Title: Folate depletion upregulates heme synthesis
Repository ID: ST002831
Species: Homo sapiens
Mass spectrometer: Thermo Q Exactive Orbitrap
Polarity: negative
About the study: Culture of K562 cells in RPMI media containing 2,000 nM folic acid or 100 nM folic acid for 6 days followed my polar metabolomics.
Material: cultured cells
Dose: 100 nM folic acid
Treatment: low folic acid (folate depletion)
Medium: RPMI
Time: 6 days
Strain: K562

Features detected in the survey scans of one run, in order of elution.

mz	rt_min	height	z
432.078	10.30	3.0e5	1
382.550	10.30	1.5e5	2
372.057	10.30	1.1e5	1
153.030	10.31	3.6e5	-
335.062	10.31	1.4e5	-
327.036	10.31	1.2e5	-
185.009	10.31	8.8e4	-
143.035	10.31	7.5e4	-
409.052	10.33	1.5e5	-
229.083	10.35	1.0e5	-
268.030	10.35	9.3e4	-
171.041	10.35	8.6e4	-
346.008	10.35	8.4e4	-
296.041	10.35	8.1e4	-
233.078	10.35	7.8e4	-
245.030	10.39	6.0e5	1
347.040	10.39	3.9e5	1
159.030	10.39	9.4e4	-
74.994	10.39	8.3e4	-
239.004	10.41	1.8e5	-
316.981	10.41	7.8e4	-
334.991	10.41	7.7e4	-
177.040	10.42	3.9e5	-
223.025	10.42	3.6e5	-
145.014	10.42	3.6e5	-
101.024	10.42	2.0e5	-
136.033	10.42	1.9e5	-
184.007	10.42	1.7e5	-
299.052	10.42	1.5e5	-
230.030	10.42	1.4e5	-
256.046	10.42	1.1e5	-
269.041	10.42	8.3e4	-
149.027	10.42	8.3e4	-
260.998	10.44	9.3e4	-
260.041	10.46	4.2e5	1
241.035	10.46	3.6e5	-
172.958	10.46	2.6e5	-
258.025	10.46	2.2e5	-
120.012	10.46	1.3e5	-
127.004	10.46	1.2e5	-
